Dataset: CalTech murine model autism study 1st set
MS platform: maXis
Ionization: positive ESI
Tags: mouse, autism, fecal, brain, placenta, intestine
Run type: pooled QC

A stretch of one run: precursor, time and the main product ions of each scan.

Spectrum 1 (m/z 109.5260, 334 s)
{"mass_to_charge": [77.9986, 82.9946, 86.0070, 87.0043, 88.0245, 95.0098, 96.0091, 96.8901, 97.0096, 99.9485], "I": [11.8, 13.7, 12.7, 100.0, 17.2, 25.5, 37.7, 8.3, 15.7, 23.0]}

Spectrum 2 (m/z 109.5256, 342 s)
{"mass_to_charge": [77.9960, 87.0036, 90.9465, 96.0057, 97.0104, 98.0164, 99.0145, 105.0132, 107.0247], "I": [47.6, 100.0, 24.3, 23.3, 29.1, 34.0, 35.9, 22.3, 24.3]}

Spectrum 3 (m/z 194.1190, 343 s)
{"mass_to_charge": [111.1166, 128.9873, 130.9591, 131.0017, 135.0440, 152.9476, 153.9810, 155.0793, 161.0868, 170.0295, 170.9599, 171.0127, 177.1156, 178.0425, 179.0062, 180.0585, 183.0344, 194.1157], "I": [6.5, 5.1, 5.5, 10.1, 7.4, 7.4, 11.1, 4.8, 5.1, 6.5, 4.8, 9.0, 8.3, 5.8, 7.6, 11.3, 5.8, 100.0]}

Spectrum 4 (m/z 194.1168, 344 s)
{"mass_to_charge": [89.0602, 98.9653, 99.9880, 104.9583, 131.0017, 135.0443, 136.0012, 149.0050, 151.9313, 152.9406, 160.0733, 161.0306, 165.0112, 169.9625, 173.0536, 177.1081, 178.9946, 194.1186], "I": [11.4, 7.0, 14.8, 9.2, 13.6, 7.8, 7.8, 8.9, 11.8, 11.1, 16.2, 15.1, 8.9, 10.0, 10.3, 14.4, 10.3, 100.0]}

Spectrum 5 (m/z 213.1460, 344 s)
{"mass_to_charge": [83.0222, 121.0091, 123.1135, 129.0500, 149.9390, 160.9888, 171.9841, 172.9278, 173.9634, 176.9959, 177.1268, 184.9949, 192.0940, 192.1143, 193.9731, 197.1177, 198.9721, 213.1454], "I": [5.3, 5.9, 5.2, 5.0, 9.7, 4.0, 5.3, 4.1, 11.4, 4.0, 6.0, 4.0, 4.8, 4.5, 5.2, 5.7, 6.2, 100.0]}

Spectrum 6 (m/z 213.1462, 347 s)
{"mass_to_charge": [125.9876, 130.0863, 131.9275, 149.9395, 152.9378, 162.0052, 164.0616, 170.9601, 171.9643, 172.0199, 172.9711, 173.9621, 191.9734, 195.1229, 200.9965, 201.0613, 209.9819, 213.1460], "I": [7.9, 5.0, 6.7, 7.8, 3.2, 4.9, 3.2, 3.3, 3.9, 3.6, 3.4, 3.9, 7.6, 14.8, 6.1, 4.2, 9.5, 100.0]}

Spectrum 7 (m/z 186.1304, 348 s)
{"mass_to_charge": [84.9584, 98.9752, 125.0307, 130.0514, 137.0351, 140.0119, 145.1019, 146.0121, 152.0384, 153.9677, 155.0614, 158.0166, 159.0098, 163.1145, 164.0291, 165.0770, 181.1254, 186.1306], "I": [16.1, 35.5, 9.4, 11.4, 9.4, 10.9, 41.7, 14.4, 10.6, 14.7, 12.6, 9.7, 14.4, 58.6, 19.1, 11.4, 13.5, 100.0]}

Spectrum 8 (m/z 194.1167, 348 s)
{"mass_to_charge": [83.0201, 89.0604, 98.9770, 112.0073, 123.0807, 128.9872, 130.9606, 135.0009, 135.0468, 136.0453, 140.9989, 150.0607, 150.9312, 153.9790, 177.0027, 178.9859, 179.0097, 194.1195], "I": [9.0, 7.1, 11.6, 7.5, 7.5, 9.3, 8.2, 10.1, 20.2, 11.6, 7.8, 7.5, 8.2, 9.0, 10.1, 13.1, 9.0, 100.0]}

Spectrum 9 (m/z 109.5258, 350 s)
{"mass_to_charge": [77.0019, 82.9941, 86.0031, 87.0046, 90.9045, 93.0003, 95.0111, 96.0050, 97.0316, 98.0146], "I": [18.2, 19.4, 12.9, 100.0, 11.8, 15.3, 17.1, 50.0, 11.8, 21.2]}

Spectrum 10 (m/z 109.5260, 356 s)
{"mass_to_charge": [78.0001, 86.0055, 87.0033, 96.0118], "I": [24.4, 14.3, 100.0, 25.2]}

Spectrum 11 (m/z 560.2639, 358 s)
{"mass_to_charge": [223.9937, 250.9317, 281.0446, 305.2288, 337.2501, 362.9917, 405.0952, 418.6555, 495.6013, 500.1768, 502.2156, 512.5328, 522.2471, 524.2404, 540.2167, 557.2377, 558.2350, 560.2640], "I": [2.9, 3.1, 3.1, 3.6, 4.0, 3.1, 3.3, 3.4, 3.2, 2.9, 3.0, 3.6, 2.9, 6.9, 4.0, 9.5, 16.4, 100.0]}

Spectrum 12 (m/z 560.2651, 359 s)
{"mass_to_charge": [197.0086, 216.1279, 232.9668, 238.0405, 284.9281, 297.1043, 354.6630, 410.1826, 435.6614, 456.5181, 485.4388, 494.5465, 500.2170, 506.2291, 510.5726, 539.2246, 557.2469, 560.2663], "I": [6.1, 5.3, 5.5, 7.9, 5.1, 7.2, 6.4, 5.9, 5.1, 6.2, 5.1, 5.0, 5.0, 8.1, 5.3, 5.3, 15.1, 100.0]}

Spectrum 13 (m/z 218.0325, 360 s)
{"mass_to_charge": [98.9732, 108.0819, 116.9887, 148.0042, 156.9806, 158.0086, 172.9906, 175.0127, 176.9933, 177.0237, 181.0278, 184.9893, 186.0169, 191.1112, 192.1405, 195.0299, 196.0053, 212.9857], "I": [80.7, 51.9, 100.0, 65.3, 53.8, 42.3, 50.0, 69.2, 71.1, 65.3, 44.2, 50.0, 57.7, 67.3, 42.3, 48.1, 69.2, 48.1]}

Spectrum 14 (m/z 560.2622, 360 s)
{"mass_to_charge": [185.9477, 194.0179, 280.9174, 350.9570, 358.9682, 369.9944, 432.5062, 442.1549, 443.0063, 448.0997, 463.0843, 470.4666, 472.8832, 507.4230, 507.5007, 518.4998, 519.2623, 560.2668], "I": [16.0, 15.5, 29.1, 15.5, 12.7, 15.5, 23.0, 13.1, 15.0, 16.9, 13.6, 15.5, 19.7, 13.6, 13.6, 33.8, 16.4, 100.0]}

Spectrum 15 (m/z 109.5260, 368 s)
{"mass_to_charge": [77.9980, 82.9963, 87.0033, 89.0081, 96.0042, 99.0146, 108.0077], "I": [37.0, 20.6, 100.0, 24.9, 24.9, 33.3, 23.0]}

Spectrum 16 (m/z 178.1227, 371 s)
{"mass_to_charge": [91.0513, 97.9877, 98.9725, 131.0008, 135.9655, 149.0130, 158.0121, 160.9907, 178.1246], "I": [7.8, 6.3, 8.7, 5.4, 4.8, 9.6, 5.4, 9.0, 100.0]}

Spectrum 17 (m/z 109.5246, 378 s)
{"mass_to_charge": [77.0021, 77.9988, 86.0283, 87.0055, 88.0208, 96.0103, 99.0131, 105.0175, 106.0270, 106.1090], "I": [43.9, 79.2, 32.9, 100.0, 39.0, 36.6, 32.9, 32.9, 41.5, 29.3]}

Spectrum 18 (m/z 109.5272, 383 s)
{"mass_to_charge": [86.0020, 87.0056, 95.0062, 95.9846, 96.0096, 96.1236, 98.0145], "I": [18.7, 100.0, 18.7, 13.2, 95.1, 8.8, 23.6]}

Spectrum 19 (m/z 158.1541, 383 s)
{"mass_to_charge": [84.0787, 98.9745, 102.0911, 116.9703, 116.9826, 117.0675, 127.0055, 133.9817, 134.9935, 135.9648, 140.0722, 146.0220, 153.0144, 158.1550], "I": [4.2, 29.4, 11.1, 5.4, 9.4, 5.9, 6.2, 7.9, 17.6, 4.7, 4.7, 8.7, 4.9, 100.0]}

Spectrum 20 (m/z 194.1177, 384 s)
{"mass_to_charge": [107.0632, 120.0775, 129.9930, 135.0446, 143.0916, 148.0123, 151.9422, 158.0152, 159.0205, 164.9657, 165.0077, 176.9713, 180.9996, 184.0748, 194.1162], "I": [6.1, 5.7, 7.4, 11.2, 5.5, 8.3, 10.8, 5.3, 4.7, 7.2, 3.4, 4.2, 7.0, 4.9, 100.0]}

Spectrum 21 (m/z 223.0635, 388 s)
{"mass_to_charge": [101.9505, 108.0853, 112.9216, 116.9867, 138.9975, 151.0347, 158.0182, 159.9699, 181.9879, 182.9439, 186.9028, 191.0001, 195.9749, 201.0749, 207.0317, 209.0085, 212.0098, 223.0632], "I": [14.8, 13.5, 11.8, 20.3, 10.1, 20.7, 18.1, 24.9, 15.2, 9.7, 9.7, 16.0, 13.5, 13.1, 86.5, 34.2, 15.2, 100.0]}

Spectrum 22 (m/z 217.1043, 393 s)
{"mass_to_charge": [131.9782, 133.9281, 137.0260, 150.0042, 155.9741, 161.0715, 174.0535, 174.9830, 175.9857, 176.9574, 177.0180, 193.0017, 195.0163, 196.9392, 197.9798, 215.0190, 215.0912, 217.1034], "I": [10.6, 8.1, 8.9, 13.4, 17.9, 13.8, 12.2, 17.5, 11.8, 11.8, 8.1, 7.7, 10.2, 9.8, 7.7, 9.8, 10.2, 100.0]}

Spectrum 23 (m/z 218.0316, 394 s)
{"mass_to_charge": [76.9285, 98.9765, 116.9834, 117.9602, 136.9581, 140.0001, 147.0869, 155.0580, 158.0118, 167.0136, 173.1031, 176.9928, 177.0157, 183.0198, 185.0575, 187.0769, 196.0802, 203.1083], "I": [40.6, 59.4, 46.9, 42.2, 31.2, 34.4, 39.1, 31.2, 46.9, 37.5, 37.5, 100.0, 35.9, 45.3, 37.5, 46.9, 57.8, 53.1]}

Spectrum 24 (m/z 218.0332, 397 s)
{"mass_to_charge": [115.9584, 117.0670, 131.9622, 134.9763, 134.9936, 154.9751, 158.0156, 159.0081, 167.0279, 177.9136, 180.9916, 181.9976, 192.1190, 194.9725, 205.9748, 208.0281, 212.9873], "I": [55.3, 100.0, 79.0, 50.0, 65.8, 47.4, 71.1, 63.2, 44.8, 55.3, 76.3, 92.2, 52.7, 55.3, 89.5, 89.5, 100.0]}

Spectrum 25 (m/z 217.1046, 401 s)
{"mass_to_charge": [98.9774, 102.9700, 105.0348, 121.0278, 122.0703, 134.9637, 135.0043, 135.9238, 156.9805, 157.0214, 158.0024, 170.9816, 175.9821, 185.0131, 187.0008, 189.0061, 192.9762, 217.1035], "I": [15.2, 10.8, 14.0, 11.2, 14.4, 8.8, 9.6, 12.4, 8.8, 12.4, 14.4, 15.6, 9.2, 9.6, 10.4, 10.8, 11.2, 100.0]}

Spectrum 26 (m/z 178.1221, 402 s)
{"mass_to_charge": [78.9719, 91.0554, 93.0679, 99.9811, 105.0295, 119.0498, 131.0121, 134.9959, 135.9281, 136.9318, 140.0225, 146.9950, 159.0097, 163.9911, 176.0003, 178.1241], "I": [11.1, 19.4, 10.2, 16.7, 12.0, 30.1, 12.5, 9.7, 6.5, 9.3, 5.1, 12.0, 36.1, 9.3, 17.6, 100.0]}

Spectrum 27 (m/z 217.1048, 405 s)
{"mass_to_charge": [78.0262, 98.9746, 116.9978, 131.0280, 131.9922, 134.9571, 143.0244, 155.9707, 161.0709, 174.9417, 176.0214, 179.0182, 183.9822, 198.1473, 198.9956, 201.0210, 203.0467, 217.1053], "I": [13.3, 14.3, 11.8, 9.0, 11.8, 7.9, 11.1, 6.8, 6.8, 10.4, 11.5, 9.7, 13.3, 10.8, 9.3, 7.5, 12.5, 100.0]}

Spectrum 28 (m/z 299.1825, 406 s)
{"mass_to_charge": [101.0033, 119.0898, 157.0161, 167.0129, 182.9478, 186.9747, 187.0621, 187.1673, 203.1057, 209.8889, 214.9536, 219.2088, 235.1763, 255.9971, 257.2469, 293.9431, 297.0271, 299.1817], "I": [10.6, 12.9, 6.7, 8.6, 11.0, 12.2, 12.9, 16.5, 8.2, 7.1, 7.1, 6.7, 12.5, 10.2, 8.2, 8.2, 13.7, 100.0]}

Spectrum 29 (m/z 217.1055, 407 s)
{"mass_to_charge": [104.9825, 132.9598, 136.9621, 140.0035, 140.9974, 141.1606, 157.0963, 175.9119, 176.9925, 177.0190, 179.9850, 181.0293, 189.0777, 194.9814, 198.1830, 199.9379, 200.0246, 217.1028], "I": [8.9, 9.3, 11.1, 12.9, 9.3, 8.9, 14.7, 10.7, 14.7, 10.7, 9.3, 11.6, 12.0, 21.8, 8.9, 13.3, 8.4, 100.0]}

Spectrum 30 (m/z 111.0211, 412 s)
{"mass_to_charge": [87.0042, 88.0034, 88.0249, 88.9971, 96.0069, 97.0096, 97.0297, 98.0169, 99.0135, 99.9946, 105.0144, 107.0075], "I": [100.0, 6.4, 15.2, 13.2, 14.7, 7.4, 12.7, 15.2, 39.2, 15.2, 12.3, 18.6]}

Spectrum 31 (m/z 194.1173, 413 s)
{"mass_to_charge": [99.9768, 116.9949, 128.0584, 129.9518, 133.0857, 135.0162, 135.0420, 136.0862, 146.9950, 147.1473, 151.9343, 170.9635, 171.1076, 172.9776, 175.9598, 182.0761, 183.0173, 194.1148], "I": [8.7, 10.3, 9.9, 6.8, 11.8, 18.6, 18.2, 9.1, 11.0, 5.7, 7.6, 8.7, 9.1, 6.8, 9.9, 6.1, 9.1, 100.0]}

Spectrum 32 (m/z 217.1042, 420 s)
{"mass_to_charge": [95.0162, 115.9622, 132.9568, 134.8880, 150.9699, 151.9703, 154.9394, 158.0135, 165.0692, 169.9556, 181.1198, 185.0855, 186.0102, 193.0040, 193.9683, 198.9755, 201.1155, 217.1055], "I": [7.0, 7.9, 7.3, 8.9, 7.3, 9.2, 10.2, 8.9, 15.2, 10.2, 10.2, 8.6, 12.1, 9.8, 7.6, 8.3, 7.6, 100.0]}

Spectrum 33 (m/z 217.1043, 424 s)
{"mass_to_charge": [84.9647, 92.9429, 98.9758, 133.9617, 136.8820, 139.0081, 141.0016, 155.9616, 158.0136, 171.1182, 172.0146, 173.9870, 175.0625, 176.9738, 177.0033, 194.9569, 200.0205, 217.1035], "I": [16.9, 13.3, 11.2, 12.0, 9.6, 10.0, 14.5, 9.2, 17.3, 10.0, 9.2, 18.9, 13.3, 12.9, 10.4, 11.2, 12.9, 100.0]}

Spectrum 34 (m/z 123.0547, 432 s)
{"mass_to_charge": [79.0401, 123.0549], "I": [1.9, 100.0]}

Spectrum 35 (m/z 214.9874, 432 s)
{"mass_to_charge": [132.9567, 137.9684, 146.0739, 150.9713, 169.1569, 172.9693, 173.9626, 174.0052, 174.0689, 175.1434, 176.9301, 191.9712, 192.9571, 192.9977, 196.0069, 209.9588, 209.9844, 214.9862], "I": [42.0, 14.5, 18.1, 40.6, 17.4, 50.0, 34.1, 17.4, 23.9, 17.4, 14.5, 100.0, 21.0, 15.2, 18.1, 18.1, 27.5, 21.8]}

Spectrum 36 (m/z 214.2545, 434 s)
{"mass_to_charge": [84.0797, 117.9921, 131.0065, 131.9303, 133.9704, 137.0959, 143.9969, 146.9925, 149.9375, 178.0137, 179.9896, 187.1089, 191.9359, 191.9695, 195.0470, 206.9592, 207.9844, 214.2527], "I": [8.2, 10.8, 10.5, 9.1, 6.2, 7.1, 9.4, 9.1, 6.2, 11.3, 10.5, 6.5, 9.4, 19.5, 8.2, 6.8, 6.2, 100.0]}

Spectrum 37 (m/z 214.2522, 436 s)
{"mass_to_charge": [100.9422, 109.9563, 127.8888, 132.9570, 135.9976, 144.9545, 149.9396, 165.0090, 168.9523, 168.9818, 173.0415, 173.9601, 174.8957, 189.0093, 192.0474, 192.9730, 203.1409, 209.9808], "I": [39.0, 57.6, 52.5, 44.1, 52.5, 37.3, 66.1, 61.0, 44.1, 52.5, 50.8, 39.0, 40.7, 42.4, 54.2, 47.5, 57.6, 100.0]}

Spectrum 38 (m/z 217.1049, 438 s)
{"mass_to_charge": [90.9754, 98.9764, 114.9495, 123.0773, 133.9283, 140.0023, 151.9501, 157.0064, 158.8813, 162.0196, 174.9446, 181.0115, 194.9849, 195.0166, 195.1196, 204.1135, 206.9834, 217.1046], "I": [8.7, 9.0, 9.7, 8.3, 9.4, 9.7, 10.8, 13.2, 9.7, 10.4, 9.0, 11.5, 18.4, 9.4, 10.4, 11.5, 9.4, 100.0]}

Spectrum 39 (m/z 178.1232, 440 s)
{"mass_to_charge": [76.9284, 91.0529, 102.9501, 116.9873, 119.0433, 126.9703, 131.0360, 132.1003, 133.0630, 135.9257, 136.9653, 140.9953, 143.0017, 155.1075, 159.1115, 160.9651, 178.1239], "I": [4.5, 11.3, 6.5, 3.4, 10.5, 5.5, 6.1, 4.3, 12.1, 4.0, 7.1, 4.9, 5.1, 6.3, 5.1, 4.9, 100.0]}

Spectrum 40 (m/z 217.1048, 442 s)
{"mass_to_charge": [95.0154, 98.9759, 123.0770, 130.1296, 134.9597, 135.9185, 145.0689, 146.8730, 148.9642, 156.9811, 159.0042, 170.0072, 176.0244, 176.0844, 182.0081, 193.0029, 194.9856, 217.1031], "I": [9.7, 11.2, 9.3, 8.5, 7.8, 13.2, 8.9, 12.4, 13.6, 12.0, 13.2, 10.9, 10.9, 7.8, 8.1, 12.0, 14.3, 100.0]}

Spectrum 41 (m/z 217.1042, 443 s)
{"mass_to_charge": [98.9738, 111.0437, 132.9585, 133.9588, 135.9223, 136.9571, 138.1218, 151.9700, 155.9760, 162.0169, 175.1070, 175.9712, 175.9896, 183.0378, 184.0733, 185.0706, 188.0234, 217.1048], "I": [7.7, 7.3, 12.8, 8.8, 8.4, 8.8, 11.0, 9.9, 9.2, 7.7, 7.7, 8.8, 8.1, 11.0, 8.8, 9.9, 9.2, 100.0]}

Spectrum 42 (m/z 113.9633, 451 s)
{"mass_to_charge": [88.0047, 90.9448, 113.9631], "I": [5.5, 16.8, 100.0]}

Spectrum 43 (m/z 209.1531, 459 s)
{"mass_to_charge": [80.9473, 84.9621, 138.1230, 142.0306, 144.0031, 149.0103, 150.0329, 157.9911, 162.0283, 167.0118, 168.9817, 194.1374, 200.9223, 209.1519], "I": [9.2, 13.2, 6.2, 11.0, 11.4, 9.2, 5.1, 9.2, 6.2, 9.5, 8.4, 11.7, 7.7, 100.0]}

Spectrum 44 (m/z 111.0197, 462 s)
{"mass_to_charge": [77.9987, 82.9981, 83.9953, 87.0037, 88.0033, 89.0106, 96.0116, 96.8792, 97.0093, 98.0097, 98.9148, 99.0119, 100.0157, 101.0150, 105.9897, 106.0161, 108.0171, 109.0190], "I": [9.8, 23.4, 18.0, 100.0, 85.9, 7.4, 38.7, 11.7, 85.5, 14.5, 8.6, 27.3, 33.2, 9.8, 7.8, 53.9, 13.7, 67.2]}

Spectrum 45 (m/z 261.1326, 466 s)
{"mass_to_charge": [130.9440, 147.9906, 158.9815, 159.9671, 164.0533, 177.0122, 185.0618, 188.1105, 202.0147, 209.0314, 236.9064, 241.9233, 244.0573, 246.9555, 246.9715, 261.1297], "I": [8.1, 15.7, 10.6, 6.8, 7.7, 19.2, 11.9, 6.8, 8.1, 12.3, 9.8, 5.1, 11.1, 11.5, 12.8, 100.0]}

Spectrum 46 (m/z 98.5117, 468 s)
{"mass_to_charge": [87.0041], "I": [100.0]}

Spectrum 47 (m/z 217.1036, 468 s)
{"mass_to_charge": [98.0682, 98.9719, 116.9823, 152.9381, 158.0078, 174.9655, 176.9941, 177.0137, 181.9736, 193.9979, 195.0037, 197.0181, 199.9099, 210.8808, 210.9620, 217.1020], "I": [6.2, 10.4, 7.3, 7.3, 8.0, 11.5, 10.1, 12.5, 9.7, 4.2, 5.6, 4.2, 12.8, 6.6, 11.5, 100.0]}

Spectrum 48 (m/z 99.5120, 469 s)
{"mass_to_charge": [78.9995, 81.9910, 87.0034, 88.0048, 88.0236, 90.9484, 97.0055, 97.0320, 97.9837], "I": [46.9, 67.3, 69.4, 42.9, 69.4, 100.0, 67.3, 49.0, 44.9]}

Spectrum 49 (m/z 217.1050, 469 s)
{"mass_to_charge": [117.0709, 130.9227, 133.9271, 133.9681, 134.9310, 149.0185, 151.9431, 156.8908, 158.0061, 174.9591, 176.0268, 185.0753, 192.0086, 192.0458, 192.9756, 193.0278, 194.9646, 217.1012], "I": [8.2, 9.6, 30.4, 18.1, 7.8, 11.9, 7.8, 11.3, 13.0, 14.3, 9.9, 10.9, 16.0, 9.6, 10.9, 19.5, 9.6, 100.0]}

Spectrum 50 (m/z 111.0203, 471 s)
{"mass_to_charge": [78.9999, 82.9965, 83.9958, 87.0040, 88.0053, 90.0039, 96.0110, 97.0098, 98.0135, 99.0154, 99.9467, 100.0102, 105.0169, 105.9927, 106.0151, 108.0186, 109.0192, 111.0222], "I": [12.6, 10.3, 15.2, 100.0, 92.8, 15.2, 28.2, 90.6, 26.5, 82.1, 12.6, 52.9, 10.3, 14.8, 68.6, 27.3, 30.1, 9.9]}

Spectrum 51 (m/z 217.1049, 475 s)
{"mass_to_charge": [108.0456, 125.9640, 128.0613, 133.9329, 133.9843, 134.9906, 139.9972, 153.9357, 159.0063, 163.9501, 173.9825, 174.8982, 174.9573, 174.9685, 192.9903, 193.1005, 194.9138, 217.1053], "I": [8.8, 10.0, 7.3, 26.0, 7.9, 6.4, 10.6, 8.2, 7.0, 7.3, 7.9, 9.1, 6.4, 10.0, 7.6, 9.1, 9.1, 100.0]}

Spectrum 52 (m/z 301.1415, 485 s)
{"mass_to_charge": [83.0087, 128.9844, 138.0572, 159.1155, 162.9039, 184.8908, 185.9274, 198.9149, 211.0183, 214.9888, 218.0410, 233.8848, 236.9114, 240.0592, 245.1275, 254.0035, 257.0155, 283.1508], "I": [36.6, 39.0, 29.3, 100.0, 41.5, 31.7, 41.5, 34.2, 31.7, 36.6, 35.4, 30.5, 42.7, 47.6, 47.6, 34.2, 39.0, 35.4]}

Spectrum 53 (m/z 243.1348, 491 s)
{"mass_to_charge": [82.9440, 116.9700, 120.9622, 124.1174, 128.9818, 133.9288, 140.8931, 176.0166, 176.9098, 203.0103, 203.1103, 212.8981, 213.0139, 217.0558, 228.2354, 229.9528, 243.1362], "I": [5.0, 10.7, 6.1, 4.5, 6.4, 6.4, 5.2, 3.9, 4.1, 4.8, 4.1, 6.4, 4.5, 4.8, 4.5, 5.5, 100.0]}

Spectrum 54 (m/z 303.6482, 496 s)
{"mass_to_charge": [117.0651, 120.0017, 148.1115, 150.9503, 164.9223, 172.9489, 178.9936, 190.1091, 198.8504, 210.9716, 211.9721, 234.8721, 240.1016, 243.9937, 246.9488, 251.1338, 256.9417, 257.9084], "I": [73.0, 73.0, 62.2, 73.0, 100.0, 100.0, 73.0, 64.8, 59.5, 75.7, 100.0, 62.2, 67.6, 59.5, 62.2, 62.2, 70.3, 73.0]}

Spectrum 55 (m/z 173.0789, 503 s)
{"mass_to_charge": [125.9685, 130.0589, 130.9647, 131.9288, 132.9340, 133.9310, 137.9639, 142.9535, 148.9415, 150.9697, 153.9535, 154.9703, 156.0130, 157.0654, 163.9728, 165.0049, 169.9834, 173.0791], "I": [9.8, 15.1, 13.3, 8.9, 15.6, 21.8, 8.9, 12.4, 8.4, 14.2, 11.1, 15.6, 12.9, 11.1, 12.4, 5.3, 11.1, 100.0]}

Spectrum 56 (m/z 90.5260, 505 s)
{"mass_to_charge": [79.0177, 87.0034, 88.0039, 88.0208, 89.0066], "I": [16.9, 100.0, 36.8, 30.6, 8.1]}

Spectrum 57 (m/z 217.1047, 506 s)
{"mass_to_charge": [116.9841, 133.9283, 134.9921, 135.9235, 151.9429, 156.8899, 159.0191, 173.1041, 174.0743, 174.9524, 186.7840, 192.9899, 193.0201, 195.0739, 207.0307, 209.0983, 213.8820, 217.1049], "I": [11.9, 32.6, 5.2, 3.7, 3.7, 4.4, 4.6, 6.2, 4.4, 6.2, 7.9, 7.3, 6.0, 5.6, 5.0, 4.8, 6.0, 100.0]}

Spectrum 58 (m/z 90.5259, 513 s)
{"mass_to_charge": [77.9992, 79.0005, 79.0186, 83.9966, 87.0046, 88.0024, 88.0845], "I": [23.3, 8.3, 31.9, 9.2, 100.0, 30.4, 11.4]}

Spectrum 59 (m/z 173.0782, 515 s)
{"mass_to_charge": [90.9019, 94.9745, 113.9624, 130.9367, 131.9268, 131.9702, 132.8875, 143.9981, 149.9019, 149.9394, 149.9655, 150.0124, 150.9661, 154.1183, 154.9653, 155.9806, 161.0222, 173.0773], "I": [11.3, 7.1, 7.9, 8.6, 16.2, 10.2, 7.5, 7.5, 9.0, 17.7, 9.4, 7.5, 11.3, 10.9, 8.6, 9.4, 9.8, 100.0]}

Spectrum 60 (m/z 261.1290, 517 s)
{"mass_to_charge": [80.9453, 98.9695, 116.9771, 159.0076, 170.0297, 173.0124, 186.8689, 194.0170, 195.9943, 226.1332, 231.8142, 236.0905, 236.9209, 236.9744, 241.7356, 243.1573, 254.9052, 261.1281], "I": [11.4, 11.7, 7.3, 9.5, 13.6, 7.6, 12.0, 9.5, 8.8, 6.6, 8.8, 10.1, 12.0, 10.7, 10.1, 6.3, 7.6, 100.0]}

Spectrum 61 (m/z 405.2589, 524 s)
{"mass_to_charge": [145.0125, 161.0183, 177.9770, 184.8882, 226.0409, 236.1791, 284.2692, 284.9818, 295.9821, 309.0576, 324.9032, 325.1476, 338.9057, 344.8160, 360.9837, 362.8570, 363.8391, 405.2637], "I": [12.0, 8.5, 8.5, 8.8, 12.7, 9.9, 16.2, 8.8, 9.5, 8.5, 8.5, 8.8, 9.2, 9.2, 8.1, 8.8, 10.6, 100.0]}

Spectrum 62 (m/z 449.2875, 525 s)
{"mass_to_charge": [184.8431, 215.0768, 258.1402, 267.0833, 319.8552, 331.2165, 355.2676, 356.9258, 369.9828, 374.9643, 379.1813, 387.1600, 396.9564, 406.0072, 419.1898, 429.1738, 440.1956, 449.2893], "I": [5.1, 7.7, 6.1, 5.7, 6.9, 6.5, 7.9, 5.9, 5.9, 4.9, 5.9, 4.9, 5.7, 5.1, 6.1, 5.5, 5.5, 100.0]}

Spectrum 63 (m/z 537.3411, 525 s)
{"mass_to_charge": [149.1270, 214.9527, 227.0355, 282.8739, 303.1408, 313.8444, 321.9182, 392.9849, 450.1685, 457.3645, 458.8952, 462.5183, 471.0253, 477.9855, 488.4963, 491.0198, 511.0130, 537.3365], "I": [6.3, 6.1, 6.3, 6.6, 12.2, 6.1, 6.6, 6.3, 7.0, 9.1, 7.3, 11.6, 7.3, 7.3, 6.8, 7.5, 6.6, 100.0]}

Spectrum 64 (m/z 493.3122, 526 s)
{"mass_to_charge": [135.0015, 154.0270, 165.1618, 245.0936, 266.9658, 314.1220, 337.1784, 338.9731, 351.1261, 356.9164, 387.1527, 392.8468, 420.0086, 428.1422, 430.8352, 451.1644, 469.7255, 493.3143], "I": [25.4, 14.0, 11.4, 16.2, 11.4, 13.6, 15.4, 12.7, 15.4, 13.6, 21.5, 14.9, 15.4, 12.3, 12.7, 11.8, 12.3, 100.0]}

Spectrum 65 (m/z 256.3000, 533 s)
{"mass_to_charge": [125.9752, 133.1035, 155.9623, 158.9658, 161.0085, 173.9609, 176.9677, 191.9635, 192.9064, 200.9839, 202.9985, 214.2114, 214.8454, 216.8500, 224.9695, 232.9968, 234.0365, 256.3037], "I": [8.5, 9.3, 7.4, 11.5, 10.7, 12.6, 11.5, 18.9, 9.3, 8.1, 7.8, 18.2, 16.3, 8.5, 10.4, 8.1, 8.9, 100.0]}

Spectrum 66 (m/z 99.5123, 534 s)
{"mass_to_charge": [77.9979, 78.9986, 79.0169, 82.9974, 87.0047, 88.0020, 88.0224, 90.9443, 91.9537, 95.0070, 96.0107, 97.0091, 97.0292], "I": [16.6, 61.3, 14.7, 16.6, 100.0, 17.2, 26.4, 12.9, 20.9, 22.1, 16.6, 46.0, 41.1]}

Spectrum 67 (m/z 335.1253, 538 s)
{"mass_to_charge": [85.0659, 89.9630, 135.0069, 184.8806, 190.9761, 191.0203, 242.9465, 246.9989, 255.8206, 262.9437, 268.8574, 273.1866, 275.0721, 276.0121, 277.2050, 283.2212, 309.9107, 335.1276], "I": [11.0, 11.4, 11.4, 11.0, 11.4, 12.7, 16.0, 10.5, 13.5, 13.9, 14.8, 14.3, 13.9, 14.8, 10.5, 10.5, 18.6, 100.0]}

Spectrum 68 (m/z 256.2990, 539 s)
{"mass_to_charge": [98.9895, 153.1233, 156.9823, 159.9637, 166.9370, 172.8763, 178.9873, 191.9715, 214.9853, 215.2081, 215.8884, 217.0175, 222.9458, 232.9979, 233.8953, 243.0943, 252.9465, 256.3015], "I": [8.9, 7.4, 8.6, 8.6, 7.7, 11.0, 8.6, 16.9, 10.4, 10.7, 10.1, 8.3, 7.4, 11.0, 19.0, 10.1, 9.8, 100.0]}

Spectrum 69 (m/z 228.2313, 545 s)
{"mass_to_charge": [112.0495, 115.9513, 115.9674, 116.9726, 126.9698, 130.1222, 140.0005, 141.9750, 142.0048, 143.9981, 144.9908, 157.8859, 158.0085, 163.9722, 167.0090, 186.9800, 209.0413, 228.2335], "I": [7.3, 6.5, 11.6, 8.1, 6.8, 8.9, 6.5, 6.2, 12.2, 7.0, 14.9, 6.5, 7.0, 8.6, 7.3, 8.4, 9.5, 100.0]}

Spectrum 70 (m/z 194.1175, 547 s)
{"mass_to_charge": [98.0595, 110.9128, 120.0771, 128.9792, 133.0420, 135.0016, 135.0422, 152.9340, 156.9735, 167.0701, 169.9785, 170.9514, 171.9206, 171.9884, 177.0056, 177.0276, 179.9839, 194.1191], "I": [11.0, 11.4, 14.5, 10.1, 14.0, 13.6, 35.1, 24.6, 14.5, 11.0, 17.5, 10.1, 11.4, 10.1, 9.6, 18.9, 14.5, 100.0]}

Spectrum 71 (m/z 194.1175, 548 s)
{"mass_to_charge": [112.9661, 130.9639, 135.0440, 150.9321, 151.1086, 151.9417, 152.1184, 152.9293, 153.9828, 167.0840, 168.9789, 169.9854, 170.9446, 177.1108, 182.0793, 194.1188], "I": [5.9, 9.5, 52.6, 3.6, 6.2, 7.0, 6.2, 6.7, 12.3, 10.9, 9.5, 12.9, 10.9, 5.9, 9.8, 100.0]}

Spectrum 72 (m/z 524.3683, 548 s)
{"mass_to_charge": [184.0729, 185.0784, 218.0244, 292.0898, 299.9572, 328.2089, 341.3021, 357.8437, 359.1536, 366.4440, 396.9388, 404.9149, 415.4479, 415.7217, 425.1951, 456.8998, 459.1806, 504.8403], "I": [100.0, 9.4, 12.9, 10.0, 10.0, 8.2, 18.5, 7.9, 12.6, 8.8, 8.2, 15.3, 10.0, 9.4, 8.5, 9.7, 10.9, 7.9]}

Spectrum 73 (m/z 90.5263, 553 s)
{"mass_to_charge": [77.9996, 79.0172, 87.0034, 88.0022, 88.0219], "I": [18.4, 24.7, 100.0, 35.6, 35.6]}

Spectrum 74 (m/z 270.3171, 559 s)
{"mass_to_charge": [86.0580, 93.0698, 113.1340, 115.9652, 139.9910, 188.8801, 197.0882, 210.9141, 212.0180, 230.8689, 231.0571, 235.1768, 247.9817, 252.1251, 253.9913, 258.9551, 267.8920, 270.3181], "I": [6.7, 5.5, 6.5, 4.9, 5.7, 4.3, 3.2, 7.1, 3.0, 4.7, 7.7, 4.5, 4.9, 4.3, 4.5, 6.1, 3.2, 100.0]}
